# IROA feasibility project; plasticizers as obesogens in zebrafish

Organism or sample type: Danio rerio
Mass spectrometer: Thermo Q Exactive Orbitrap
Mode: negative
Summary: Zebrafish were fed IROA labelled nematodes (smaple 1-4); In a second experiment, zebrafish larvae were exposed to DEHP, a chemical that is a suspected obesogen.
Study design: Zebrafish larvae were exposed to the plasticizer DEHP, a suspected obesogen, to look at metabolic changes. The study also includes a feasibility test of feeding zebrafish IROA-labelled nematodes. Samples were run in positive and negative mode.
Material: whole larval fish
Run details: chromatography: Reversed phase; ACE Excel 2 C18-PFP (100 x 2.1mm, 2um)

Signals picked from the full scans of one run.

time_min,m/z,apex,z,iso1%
8.42,185.082,6.3e4,-,-
8.42,176.960,4.1e4,-,-
8.42,207.012,2.7e4,-,-
8.43,217.108,3.1e4,-,-
8.43,176.952,2.2e4,-,-
8.44,128.959,2.2e4,-,-
8.44,242.114,6.5e4,-,-
8.44,92.025,4.4e4,-,-
8.44,234.096,3.1e4,-,-
8.45,365.137,2.4e4,-,-
8.45,248.960,1.0e5,-,-
8.45,187.097,4.0e4,-,-
8.45,375.166,3.7e4,1,19
8.45,329.160,2.7e4,1,21
8.45,78.958,2.2e4,-,-
8.46,104.954,6.3e4,-,-
8.46,446.906,2.2e4,-,-
8.47,129.976,6.3e4,-,-
8.47,259.155,4.0e4,-,-
8.47,114.990,3.6e4,-,-
8.48,146.966,2.2e4,-,-
8.49,112.989,6.5e4,-,-
8.49,162.839,1.4e5,-,-
8.49,160.842,1.4e5,-,-
8.49,273.098,5.2e4,-,-
8.49,164.836,4.3e4,-,-
8.49,170.871,3.0e4,-,-
8.49,126.881,2.3e4,-,-
8.49,170.834,2.1e4,-,-
8.50,231.720,9.6e4,-,-
8.50,317.038,7.1e4,-,-
8.50,257.934,5.5e4,-,-
8.50,292.037,5.1e4,-,-
8.50,362.040,6.7e4,-,-
8.50,503.122,6.5e4,-,-
8.50,158.216,4.4e4,-,-
8.50,330.059,3.1e4,-,-
8.50,86.024,3.1e4,-,-
8.50,73.065,2.9e4,-,-
8.50,71.011,2.7e4,-,-
8.51,509.137,1.2e5,1,26
8.51,736.212,8.3e4,-,-
8.51,159.007,6.5e4,-,-
8.51,525.101,5.7e4,-,-
8.51,549.126,5.7e4,-,-
8.51,157.801,4.2e4,-,-
8.51,758.197,3.6e4,-,-
8.51,344.058,1.1e5,-,-
8.51,742.227,1.0e5,-,-
8.51,93.007,4.7e4,-,-
8.52,231.708,1.2e5,-,-
8.52,123.045,4.9e4,-,-
8.52,323.054,4.4e4,-,-
8.52,132.030,3.9e4,-,-
8.52,241.961,8.0e4,-,-
8.52,531.117,3.2e4,-,-
8.52,290.041,1.7e5,-,-
8.52,384.022,1.3e5,-,-
8.52,92.007,9.5e4,-,-
8.52,167.035,5.3e4,-,-
8.52,220.939,2.2e4,-,-
8.53,92.025,4.9e4,-,-
8.53,452.009,3.0e4,-,-
8.53,352.040,2.9e4,-,-
8.53,160.842,1.6e5,-,-
8.53,162.839,1.5e5,-,-
8.53,164.836,4.7e4,-,-
8.53,390.040,4.0e4,-,-
8.53,312.023,3.3e4,-,-
8.53,126.031,2.7e4,-,-
8.53,170.871,3.6e4,-,-
8.53,126.881,2.3e4,-,-
8.54,197.963,3.2e4,-,-
8.54,305.124,2.3e4,-,-
8.55,361.223,4.3e4,1,20
8.55,84.990,2.9e4,-,-
8.56,198.989,2.5e4,-,-
8.57,257.034,5.3e4,1,12
8.57,156.975,5.1e4,-,-
8.57,329.160,5.0e4,1,17
8.57,92.025,4.5e4,-,-
8.57,263.051,3.9e4,1,12
8.57,365.137,2.7e4,1,23
8.57,218.946,2.3e4,-,-
8.58,241.108,3.8e4,1,16
8.58,317.161,3.5e4,1,18
8.58,273.098,2.9e4,-,-
8.59,226.928,2.2e4,-,-
8.61,317.123,8.2e4,1,16
8.61,271.118,3.5e4,1,16
8.61,307.095,2.6e4,1,26
8.61,175.097,5.2e4,-,-
8.62,128.959,2.2e4,-,-
8.63,88.003,1.2e5,-,-
8.63,229.107,3.8e4,-,-
8.63,178.949,7.0e4,-,-
8.63,92.025,4.3e4,-,-
8.64,152.978,3.7e4,-,-
8.65,164.957,7.2e4,-,-
8.65,361.223,6.5e4,-,-
8.65,215.093,4.1e4,-,-
8.66,266.075,3.1e4,-,-
8.66,260.054,2.2e4,-,-
8.67,103.014,2.7e4,-,-
8.67,231.931,2.2e4,-,-
8.68,213.077,3.2e4,-,-
8.69,88.003,1.2e5,1,2
8.69,449.169,8.7e4,1,23
8.69,219.893,2.3e4,-,-
8.69,403.163,6.4e4,1,19
8.69,305.161,2.3e4,-,-
8.70,241.107,8.9e4,1,13
8.70,295.095,2.7e4,1,22
8.70,305.124,5.3e4,1,13
8.71,304.914,7.1e4,-,-
8.71,228.994,3.7e4,-,-
8.71,145.087,2.7e4,-,-
8.71,204.973,2.2e4,-,-
8.72,361.223,1.6e5,1,22
8.72,198.894,2.1e4,-,-
8.73,182.989,1.6e5,-,-
8.73,257.104,5.3e4,-,-
8.73,239.093,4.9e4,-,-
8.74,217.108,5.2e4,-,-
8.74,261.135,3.9e4,1,14
8.74,293.079,3.5e4,-,-
8.75,127.077,3.3e4,-,-
8.75,187.097,3.2e4,-,-
8.75,229.107,2.4e4,-,-
8.76,333.154,2.5e4,-,-
8.76,112.989,5.8e4,-,-
8.76,239.054,3.8e4,-,-
8.77,481.265,2.4e4,-,-
8.77,317.161,2.8e4,1,11
8.78,274.070,2.6e4,-,-
8.78,89.024,3.4e4,-,-
8.78,347.135,3.1e4,1,18
8.79,227.093,2.3e4,-,-
8.81,84.990,2.7e4,-,-
8.81,242.114,2.2e4,-,-
8.82,317.196,2.1e4,-,-
8.83,347.134,3.0e4,-,-
8.83,305.161,4.3e4,1,25
8.83,387.203,3.3e4,1,20
8.84,155.071,3.9e4,-,-
8.84,185.082,3.2e4,-,-
8.85,158.978,1.1e5,-,-
8.85,92.025,4.0e4,-,-
8.85,228.098,3.9e4,-,-
8.85,157.087,3.5e4,-,-
8.85,222.077,2.4e4,-,-
8.85,113.061,2.3e4,-,-
8.85,296.084,2.3e4,-,-
8.85,213.113,2.1e4,-,-
8.87,201.077,1.0e5,1,12
8.88,88.003,8.3e4,-,-
8.88,200.129,7.0e4,1,15
8.88,259.119,2.6e4,-,-
8.88,201.114,3.7e4,1,7
8.88,164.102,2.6e4,-,-
8.88,317.196,2.2e4,1,12
8.89,271.118,2.2e4,-,-
8.89,158.082,2.1e4,-,-
8.89,317.124,2.8e4,-,-
8.89,329.122,2.1e4,-,-
8.90,135.045,2.3e4,-,-
8.90,215.092,2.7e4,-,-
8.91,90.998,2.5e4,-,-
8.91,162.019,2.1e4,-,-
8.91,231.124,2.9e4,-,-
8.91,319.139,2.2e4,-,-
8.92,92.025,4.2e4,-,-
8.93,317.161,8.0e4,1,16
8.93,315.146,2.0e4,-,-
8.93,176.952,2.2e4,-,-
8.94,361.224,6.7e4,1,20
8.94,166.924,6.0e4,-,-
8.95,197.082,2.1e4,-,-
8.98,92.025,4.1e4,-,-
8.98,151.040,4.5e4,-,-
8.98,372.902,2.3e4,-,-
8.98,259.118,2.2e4,-,-
8.99,273.134,2.6e4,1,10
9.00,229.107,4.0e4,1,13
9.00,345.154,2.7e4,1,17
9.00,199.097,4.9e4,1,11
9.00,231.124,4.7e4,1,13
9.01,92.025,4.4e4,-,-
9.02,173.082,6.2e4,1,10
9.02,333.155,4.0e4,1,14
9.02,241.038,2.1e4,-,-
9.03,241.107,2.3e4,1,24
9.04,176.960,4.0e4,-,-
9.05,305.161,4.1e4,1,19
9.05,155.071,3.1e4,-,-
9.08,231.087,2.2e4,-,-
9.08,199.097,1.4e5,1,11
9.09,92.025,4.5e4,-,-
9.11,391.198,2.4e4,1,28
9.12,375.201,2.9e4,1,34
9.14,264.106,4.8e4,1,20
9.14,302.083,3.5e4,1,20
9.15,272.125,1.2e5,-,-
9.15,340.113,4.3e4,-,-
9.15,299.113,2.1e4,-,-
9.15,241.111,8.9e4,-,-
9.15,310.102,7.4e4,-,-
9.15,305.161,5.8e4,1,18
9.15,231.077,4.5e4,1,18
9.16,149.024,4.8e4,-,-
9.17,164.035,2.7e4,-,-
9.18,112.998,7.9e4,-,-
9.18,227.092,2.9e4,-,-
9.18,273.134,2.6e4,-,-
9.18,363.202,3.3e4,1,17
9.19,93.008,3.5e4,-,-
9.19,90.999,2.5e4,-,-
9.19,359.172,2.1e4,1,13
9.19,321.155,3.1e4,1,16
9.19,251.130,2.0e4,-,-
9.20,319.131,5.0e4,1,22
9.20,92.025,4.1e4,-,-
9.21,252.137,2.5e4,-,-
9.22,253.145,3.2e4,1,19
9.22,243.124,7.5e4,1,20
9.23,277.067,6.2e4,1,17
9.23,339.036,3.1e4,-,-
9.23,271.050,9.7e4,1,9
9.23,125.097,3.1e4,-,-
9.24,347.123,7.7e4,1,28
9.25,361.139,6.7e4,1,22
9.26,239.092,2.2e4,-,-
9.26,163.116,4.2e4,-,-
9.26,151.040,3.0e4,-,-
9.29,407.193,2.1e4,1,13
9.29,315.146,2.5e4,-,-
9.30,171.103,8.2e4,1,11
9.30,145.087,7.7e4,-,-
9.30,112.989,5.8e4,-,-
9.30,179.035,3.5e4,-,-
9.30,229.107,2.3e4,-,-
9.30,385.208,2.4e4,-,-
9.30,391.230,2.3e4,-,-
9.31,231.124,2.5e4,-,-
9.33,259.118,1.1e5,1,15
9.34,249.031,3.9e4,1,15
9.35,273.135,2.7e4,1,8
9.36,114.990,3.9e4,-,-
9.36,92.025,3.9e4,-,-
9.37,112.998,6.9e4,-,-
9.38,199.097,5.4e4,-,-
9.38,243.124,3.8e4,1,16
9.39,232.914,3.3e4,-,-
9.40,229.144,2.8e4,1,18
9.40,85.004,1.0e5,-,-
9.40,315.146,2.1e4,-,-
9.41,92.025,3.4e4,-,-
9.42,236.097,3.7e4,1,13
9.43,248.960,1.3e5,-,-
9.43,215.093,1.2e5,1,11
9.44,92.025,4.0e4,-,-
9.45,397.210,2.0e4,-,-
9.46,310.930,8.1e4,-,-
9.46,403.228,2.4e4,-,-
9.47,169.087,3.5e4,-,-
9.47,239.093,3.3e4,-,-
9.47,259.118,2.2e4,-,-
9.48,112.989,4.9e4,-,-
9.48,92.025,4.0e4,-,-
9.48,282.132,2.1e4,-,-
9.48,343.213,7.9e4,-,-
9.49,198.086,2.8e4,-,-
9.49,273.134,2.5e4,1,19
9.50,274.111,3.3e4,1,23
9.50,227.092,1.4e5,1,13
9.50,257.102,5.3e4,1,15
9.52,169.071,3.3e4,-,-
9.53,481.242,2.1e4,-,-
9.54,221.082,5.6e4,1,16
9.55,92.025,4.2e4,-,-
9.55,419.193,2.9e4,-,-
9.55,294.139,2.1e4,-,-
9.55,201.114,6.5e4,1,11
9.55,112.989,6.2e4,-,-
9.55,189.016,3.6e4,1,7
9.55,425.214,3.0e4,-,-
9.56,121.030,6.7e4,1,4
9.59,243.124,7.3e4,1,15
9.60,170.944,2.9e4,-,-
9.61,335.135,2.4e4,-,-
9.61,461.224,4.0e4,1,25
9.61,469.242,4.3e4,-,-
9.61,471.149,2.6e4,1,31
9.61,375.167,2.3e4,-,-
9.61,84.990,2.2e4,-,-
9.63,112.979,2.1e4,-,-
9.64,213.113,2.9e4,1,10
9.64,273.134,6.0e4,1,14
9.65,378.919,5.0e4,1,10
9.65,343.213,3.6e4,1,23
9.67,190.999,2.1e4,-,-
9.69,245.103,2.7e4,-,-
9.70,199.097,2.6e4,-,-
9.70,235.117,2.4e4,-,-
9.70,159.103,1.1e5,1,8
9.70,237.113,1.1e5,1,10
9.71,145.052,8.3e4,1,8
9.71,112.998,7.4e4,-,-
9.72,189.113,4.3e4,-,-
9.72,422.139,3.5e4,1,24
9.72,87.008,4.2e4,-,-
9.72,229.144,2.5e4,-,-
9.72,318.138,2.3e4,1,12
9.73,171.103,7.5e4,-,-
9.73,242.114,2.6e4,-,-
9.73,257.139,1.0e5,1,14
9.74,144.045,7.8e4,-,-
9.74,193.090,3.5e4,1,8
9.74,316.947,6.0e4,-,-
9.75,289.130,3.3e4,1,20
9.78,309.100,2.9e4,-,-
9.78,146.966,2.8e4,-,-
9.79,273.134,7.2e4,1,16
9.79,92.025,4.1e4,-,-
9.82,245.140,7.0e4,1,13
9.82,140.986,6.5e4,-,-
9.82,119.947,3.6e4,-,-
9.82,469.171,3.1e4,1,15
9.83,104.954,7.2e4,-,-
9.83,92.025,4.0e4,-,-
9.83,213.113,3.7e4,1,16
9.83,367.213,3.8e4,1,21
9.86,223.094,1.1e5,1,12
9.87,257.139,5.7e4,1,19
9.87,384.936,2.7e4,-,-
9.88,112.998,7.5e4,-,-
9.89,343.213,4.3e4,-,-
9.89,446.907,2.5e4,-,-
9.89,187.134,5.1e4,1,14
9.89,238.931,3.5e4,-,-
9.89,245.139,2.7e4,1,18
9.90,403.198,2.2e4,1,38
9.90,129.976,8.0e4,-,-
9.90,469.171,2.7e4,1,21
9.91,306.919,2.6e4,-,-
9.91,151.040,1.3e5,1,7
9.92,228.994,3.3e4,-,-
9.94,199.008,9.5e4,1,8
9.95,277.024,1.1e5,-,-
9.95,112.989,6.6e4,-,-
9.95,97.059,5.6e4,1,6
9.95,271.008,3.2e4,-,-
9.95,253.108,2.5e4,-,-
9.96,304.082,5.9e4,-,-
9.96,208.031,2.9e4,-,-
9.96,213.056,2.2e4,-,-
9.97,241.108,5.5e4,1,13
9.97,415.112,3.5e4,-,-
9.97,150.002,2.9e4,-,-
9.98,273.134,3.3e4,-,-
9.99,444.158,7.2e4,-,-
9.99,484.081,4.6e4,-,-
9.99,406.066,2.6e4,-,-
9.99,417.096,4.8e4,-,-
9.99,155.071,3.0e4,-,-
9.99,426.049,2.2e4,-,-
9.99,400.049,2.2e4,-,-
10.00,350.112,8.4e4,-,-
10.00,365.097,1.5e5,-,-
10.00,397.112,6.6e4,-,-
10.00,652.218,3.2e4,-,-
10.00,317.099,7.4e4,-,-
10.01,326.125,7.9e4,-,-
10.01,245.056,4.1e4,-,-
10.01,319.130,1.6e5,-,-
10.01,880.321,1.3e5,1,55
10.01,599.200,8.4e4,-,-
10.01,645.199,1.4e5,1,44
10.01,98.996,7.7e4,-,-
10.01,238.891,6.4e4,-,-
10.01,400.078,6.4e4,-,-
10.01,376.105,4.3e4,-,-
10.01,366.098,2.3e4,-,-
10.02,279.624,9.8e4,-,-
10.02,254.114,4.3e4,-,-
10.02,92.025,4.7e4,-,-
10.02,134.061,3.8e4,-,-
10.02,651.217,8.1e4,-,-
10.02,320.133,4.1e4,-,-
10.02,228.994,3.5e4,-,-
10.02,280.620,3.0e4,-,-
10.02,426.048,2.3e4,-,-
10.03,478.063,9.0e4,-,-
10.03,364.163,5.0e4,-,-
10.03,162.839,4.7e4,-,-
10.03,364.080,2.8e4,-,-
10.03,198.086,3.2e4,-,-
10.03,219.893,2.7e4,-,-
10.03,192.066,2.4e4,-,-
10.03,484.082,4.3e4,-,-
